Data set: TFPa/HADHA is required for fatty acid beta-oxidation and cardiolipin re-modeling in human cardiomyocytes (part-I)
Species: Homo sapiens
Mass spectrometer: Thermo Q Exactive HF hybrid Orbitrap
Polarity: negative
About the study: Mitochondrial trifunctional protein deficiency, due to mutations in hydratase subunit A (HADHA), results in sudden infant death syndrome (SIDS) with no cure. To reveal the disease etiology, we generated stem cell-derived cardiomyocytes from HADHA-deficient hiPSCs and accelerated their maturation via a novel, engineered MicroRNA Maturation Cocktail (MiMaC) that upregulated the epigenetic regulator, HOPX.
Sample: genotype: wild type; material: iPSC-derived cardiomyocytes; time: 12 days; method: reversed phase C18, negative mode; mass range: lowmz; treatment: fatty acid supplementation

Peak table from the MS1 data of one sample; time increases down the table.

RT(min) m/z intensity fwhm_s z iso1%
7.73 395.2657 1.4e5 16 - -
7.73 272.0962 1.3e5 7 - -
7.73 403.3069 1.0e5 5 - -
7.74 212.1316 7.6e5 16 - -
7.74 212.0210 5.7e5 9 - -
7.74 142.0192 3.4e5 97 - -
7.74 212.1005 1.2e5 17 - -
7.75 117.9275 1.9e5 26 - -
7.75 291.0439 1.1e5 10 - -
7.76 121.9428 2.0e5 36 - -
7.76 819.6409 1.4e5 4 - -
7.76 420.3230 1.2e5 8 - -
7.76 344.9793 1.2e5 3 - -
7.77 212.9269 1.8e5 5 - -
7.77 134.8934 1.1e5 3 - -
7.77 212.0510 1.3e5 7 - -
7.79 212.0161 6.9e5 4 - -
7.79 212.0556 2.6e5 23 - -
7.80 220.0197 2.3e5 27 - -
7.80 222.0168 1.1e5 3 - -
7.81 694.6361 1.7e5 4 - -
7.81 670.5923 1.6e5 4 1 51
7.81 697.6110 1.5e5 4 - -
7.81 208.3535 1.3e5 7 - -
7.82 212.0199 7.5e5 4 - -
7.82 215.0094 1.1e5 4 - -
7.85 215.9003 1.1e5 5 - -
7.86 144.0193 1.1e5 3 - -
7.87 212.9248 1.5e5 4 - -
7.87 211.2302 1.3e5 5 - -
7.88 116.9197 2.6e5 19 - -
7.88 158.9380 1.8e5 5 - -
7.88 102.9556 1.2e5 11 - -
7.88 212.0164 7.7e5 5 1 11
7.90 119.9458 5.4e5 39 - -
7.91 212.1335 7.1e5 3 - -
7.93 481.3310 2.1e5 26 - -
7.94 239.0594 3.8e5 4 - -
7.94 102.9307 2.9e5 13 - -
7.94 313.0786 2.1e5 2 - -
7.94 211.2277 1.9e5 4 - -
7.94 291.0074 1.7e5 5 - -
7.94 165.0401 1.7e5 3 - -
7.94 223.0198 1.6e5 7 - -
7.94 358.9950 1.3e5 3 - -
7.94 223.0278 1.2e5 2 - -
7.94 273.9789 1.1e5 1 - -
7.95 212.9255 1.9e5 3 - -
7.95 473.2828 1.4e5 7 - -
7.95 181.0086 1.3e5 6 - -
7.95 891.6806 1.1e5 4 - -
7.96 211.2303 2.1e5 4 - -
7.96 215.8969 1.5e5 3 - -
7.97 139.0059 7.3e5 10 - -
7.97 316.1041 3.9e5 7 - -
7.97 114.9351 3.2e5 83 - -
7.97 127.0365 2.1e5 4 - -
7.97 805.6250 2.0e5 3 - -
7.97 128.0035 1.4e5 5 - -
7.97 144.0267 1.0e5 7 - -
7.97 171.1467 5.6e5 5 - -
7.97 683.9122 4.5e5 3 - -
7.97 132.0192 4.3e5 97 - -
7.97 298.1299 3.3e5 7 - -
7.97 144.0556 3.2e5 143 - -
7.97 167.3964 2.9e5 5 - -
7.97 383.1747 2.8e5 6 - -
7.97 620.4635 1.9e5 5 - -
7.97 212.0968 1.8e5 15 - -
7.97 391.3017 1.8e5 2 - -
7.97 155.0704 1.6e5 6 - -
7.97 270.9748 1.5e5 6 - -
7.97 669.8802 1.4e5 4 - -
7.98 819.6398 3.9e5 6 1 69
7.98 171.1514 3.3e5 5 - -
7.98 479.4830 2.0e5 3 - -
7.98 141.0185 1.5e5 4 - -
7.99 170.9005 6.6e5 5 2 14
7.99 118.0399 5.0e5 168 - -
7.99 167.3919 4.8e5 5 - -
7.99 141.0522 4.5e5 3 - -
7.99 116.9713 3.4e5 43 - -
7.99 132.0556 3.1e5 104 - -
7.99 171.3978 1.2e5 5 - -
7.99 417.3222 6.3e5 6 1 28
7.99 777.5943 3.5e5 3 1 61
7.99 339.1999 2.1e5 3 - -
7.99 167.6429 2.0e5 4 - -
7.99 577.4147 1.8e5 5 - -
7.99 164.8850 1.5e5 3 - -
7.99 341.1277 1.1e5 7 - -
7.99 666.5680 1.0e5 3 - -
8.00 112.9844 8.4e5 11 - -
8.00 188.9709 3.3e5 43 - -
8.00 117.0446 1.6e5 11 - -
8.01 465.3283 1.8e5 2 - -
8.01 113.0596 1.5e5 7 - -
8.01 226.0902 1.4e5 4 - -
8.02 434.3386 3.1e5 7 - -
8.02 493.3596 2.1e5 5 - -
8.02 194.9880 1.7e5 31 - -
8.02 269.2124 1.7e5 2 - -
8.02 166.9928 1.5e5 5 - -
8.02 619.4626 3.1e5 8 - -
8.02 255.0725 1.8e5 7 - -
8.02 220.9597 1.8e5 3 - -
8.02 150.0009 1.5e5 4 - -
8.03 276.9917 2.6e5 13 - -
8.03 209.0040 2.0e5 4 - -
8.03 174.9539 1.6e5 3 - -
8.03 806.6288 1.1e5 4 - -
8.04 262.9762 1.6e5 6 - -
8.04 122.0347 2.0e5 9 - -
8.04 107.0238 1.7e5 9 - -
8.06 142.0400 2.2e5 44 - -
8.06 284.9906 1.1e5 13 - -
8.07 710.6236 1.4e5 4 - -
8.07 369.2409 6.4e5 9 1 24
8.07 222.0166 1.0e5 2 - -
8.08 394.2631 5.3e5 9 1 20
8.08 220.0197 2.2e5 8 - -
8.08 216.9335 1.1e5 5 - -
8.08 469.2656 1.0e5 6 - -
8.09 329.1911 1.2e5 2 - -
8.10 116.9273 9.1e5 4 - -
8.10 720.6524 1.2e5 4 - -
8.10 368.2473 3.7e5 9 - -
8.10 734.6681 1.4e5 4 1 56
8.10 666.6412 1.3e5 3 - -
8.10 652.6259 1.1e5 5 - -
8.10 795.5959 1.1e5 5 - -
8.13 648.6298 1.9e5 6 - -
8.13 114.9351 2.6e5 12 - -
8.13 481.3311 1.9e5 9 - -
8.14 116.9273 9.2e5 3 - -
8.14 808.6144 7.5e5 4 1 62
8.14 710.4719 3.2e5 6 2 110
8.14 735.4804 3.0e5 6 2 112
8.14 208.3503 1.4e5 8 - -
8.15 141.0002 5.5e5 352 - -
8.15 263.9501 1.8e5 5 - -
8.15 122.0348 1.7e5 4 - -
8.15 111.0188 1.3e5 2 - -
8.16 212.0147 5.2e5 5 - -
8.16 116.9333 1.4e5 11 - -
8.16 245.0679 1.0e5 8 - -
8.16 317.1605 1.0e5 8 - -
8.17 272.0962 2.6e5 17 - -
8.17 171.0665 1.3e5 15 - -
8.18 678.6411 5.8e5 4 1 46
8.18 763.5777 2.2e5 8 1 58
8.18 403.3066 1.6e5 8 - -
8.18 778.5961 1.5e5 5 1 35
8.18 135.8937 1.3e5 5 - -
8.18 339.2329 1.3e5 10 - -
8.19 692.6570 7.3e5 3 1 50
8.19 819.6405 4.2e5 7 1 68
8.19 113.0596 1.2e5 8 - -
8.19 239.0953 1.2e5 7 - -
8.20 293.1759 9.4e5 11 - -
8.20 684.5863 9.1e5 7 1 22
8.20 619.4621 5.1e5 7 1 50
8.20 302.0886 4.2e5 16 1 10
8.20 212.0591 4.1e5 86 - -
8.20 298.1299 4.1e5 8 - -
8.20 805.6248 3.3e5 8 1 68
8.20 605.4468 3.2e5 8 1 49
8.20 577.4149 3.0e5 6 1 36
8.20 420.3229 2.6e5 12 - -
8.20 473.2826 2.2e5 8 1 50
8.20 405.3043 2.1e5 8 - -
8.20 369.1590 1.9e5 9 - -
8.20 563.3990 1.6e5 5 1 25
8.20 891.6799 1.3e5 4 1 65
8.20 759.6187 1.2e5 3 1 73
8.20 890.1191 1.1e5 5 - -
8.20 672.4166 1.1e5 3 1 44
8.20 303.2331 1.0e5 3 - -
8.21 212.0208 6.3e5 7 - -
8.21 777.5935 3.1e5 7 - -
8.21 383.1745 2.8e5 8 - -
8.21 212.0557 2.5e5 26 - -
8.21 341.1278 1.8e5 3 - -
8.21 256.0829 1.7e5 6 - -
8.22 212.1338 6.8e5 8 - -
8.22 316.1040 4.4e5 9 - -
8.22 311.1688 2.9e5 9 - -
8.22 339.2000 2.1e5 7 - -
8.22 297.2434 1.3e5 3 - -
8.22 212.1301 8.0e5 18 - -
8.22 345.1377 2.1e5 12 - -
8.22 255.0726 1.9e5 6 - -
8.23 821.6436 1.3e5 6 - -
8.25 294.1793 2.0e5 7 - -
8.25 155.0704 1.5e5 8 - -
8.25 215.8994 1.5e5 16 - -
8.25 338.1974 1.4e5 2 - -
8.25 279.2329 1.4e5 12 - -
8.25 212.1276 4.6e5 6 - -
8.25 212.9249 2.0e5 4 - -
